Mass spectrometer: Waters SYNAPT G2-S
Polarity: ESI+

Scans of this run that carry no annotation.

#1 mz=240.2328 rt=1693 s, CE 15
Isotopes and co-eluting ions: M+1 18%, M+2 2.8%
mz,intensity
234.144,36
208.117,100
193.988,32
193.012,25
190.826,31
189.959,58
183.794,26
174.025,32
162.919,40
159.957,22
154.169,43
146.984,39
145.113,26
144.069,44
137.098,28
131.072,29
129.014,40
124.861,53
121.067,36
109.865,26
108.945,35
95.971,22
92.904,33
91.055,28
70.899,32
67.056,21
53.987,44
52.995,47

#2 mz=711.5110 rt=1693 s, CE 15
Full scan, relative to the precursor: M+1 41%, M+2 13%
mz,intensity
711.511,100
704.884,17
693.572,15
686.433,13
621.986,32
593.021,19
563.737,20
551.121,16
511.598,16
503.182,18
485.395,14
480.943,15
391.295,13
374.007,13
358.937,13
315.135,19
279.741,13
265.262,19
255.138,14
206.197,16
192.112,18
137.097,14
136.891,13
124.118,28
120.090,16
112.051,16
93.069,16
81.069,16

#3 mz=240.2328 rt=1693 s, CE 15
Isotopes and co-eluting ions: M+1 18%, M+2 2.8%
mz,intensity
240.236,58
227.032,30
207.078,83
192.000,66
183.120,47
170.083,37
161.108,58
127.053,53
95.085,49
71.088,32
60.016,100

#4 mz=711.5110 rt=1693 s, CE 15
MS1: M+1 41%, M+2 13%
mz,intensity
711.519,100
709.051,34
693.385,38
654.912,26
547.767,26
495.442,17
457.365,34
438.402,20
344.219,24
343.227,19
342.227,31
311.306,18
288.326,46
265.248,32
255.147,17
218.130,21
211.075,26
205.120,16
203.182,19
201.124,18
193.121,21
164.833,17
160.126,24
153.096,22
153.090,29
135.082,77
83.086,27
79.053,31

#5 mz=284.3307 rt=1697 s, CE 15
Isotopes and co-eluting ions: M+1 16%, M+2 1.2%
mz,intensity
284.331,100
278.870,5
268.300,2
261.983,1
253.070,2
241.281,1
237.957,2
225.168,1
223.030,2
221.036,2
200.108,1
194.979,2
191.891,1
186.089,1
186.029,1
172.859,1
165.071,1
154.177,1
146.810,1
133.075,1
128.064,1
123.871,2
60.937,1
58.065,2

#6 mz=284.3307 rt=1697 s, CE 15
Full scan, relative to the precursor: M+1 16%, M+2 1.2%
mz,intensity
284.331,100
269.848,1
269.096,1
267.120,3
242.947,2
240.228,1
237.097,2
237.034,2
236.093,2
233.867,1
226.134,2
191.917,3
158.072,1
149.133,4
144.907,1
133.104,3
115.056,1
105.069,2
60.083,1

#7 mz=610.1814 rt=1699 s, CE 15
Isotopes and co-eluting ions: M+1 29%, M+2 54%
mz,intensity
610.186,7
402.982,5
400.987,9
400.978,15
396.356,6
391.293,6
358.071,5
355.069,100
326.965,7
299.063,6
286.015,7
285.008,8
283.040,5
282.049,6
281.051,26
267.996,9
267.001,45
266.996,19
245.185,6
235.172,5
222.082,17
221.083,39
207.029,6
149.043,5
148.064,5
147.065,13
103.095,6
90.061,9

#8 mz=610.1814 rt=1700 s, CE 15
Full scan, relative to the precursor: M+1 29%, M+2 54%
mz,intensity
610.186,21
489.049,8
464.449,9
401.980,10
400.991,15
400.977,37
357.060,11
356.067,50
355.080,22
355.070,100
341.013,8
283.256,8
281.053,49
268.999,9
268.975,8
268.004,13
267.995,8
266.998,85
250.969,10
239.096,13
222.085,18
221.084,50
207.034,10
147.069,12
147.062,14
131.035,8
74.051,8
73.047,27

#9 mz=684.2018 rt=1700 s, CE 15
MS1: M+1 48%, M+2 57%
mz,intensity
529.971,11
508.854,12
473.789,11
431.087,14
430.091,20
429.084,65
400.986,12
360.214,16
357.074,19
356.066,16
355.069,29
355.054,11
348.375,12
343.009,18
342.020,25
342.013,17
341.016,100
324.988,12
317.209,17
311.298,18
299.371,10
282.050,23
281.049,15
266.998,44
221.085,49
207.033,21
73.048,38
68.904,13

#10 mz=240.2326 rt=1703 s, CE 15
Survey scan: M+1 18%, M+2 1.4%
mz,intensity
240.236,100
240.230,33
234.944,60
234.171,39
214.889,29
212.231,28
200.099,51
183.881,40
180.047,49
175.952,67
172.808,42
169.091,52
159.114,32
132.158,33
124.847,29
116.890,42
113.063,57
113.039,26
112.017,58
100.071,33
96.865,28
92.057,33
76.975,29
71.922,27
67.055,26
66.081,46
59.943,32
58.080,23

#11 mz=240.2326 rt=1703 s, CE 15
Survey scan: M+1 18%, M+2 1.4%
mz,intensity
240.233,100
220.258,15
211.019,15
195.113,51
189.124,30
184.031,18
182.959,21
128.048,56
77.004,21

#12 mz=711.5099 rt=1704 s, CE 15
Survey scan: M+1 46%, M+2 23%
mz,intensity
711.511,100
706.011,35
653.856,27
577.866,25
577.513,21
543.322,21
540.837,28
527.354,33
515.375,22
500.857,24
495.944,38
476.176,30
442.342,26
410.260,23
405.102,22
388.179,21
352.057,25
333.247,23
282.254,30
281.194,21
269.186,32
205.125,26
201.114,24
192.107,34
191.104,24
97.066,22
85.067,27
81.068,26
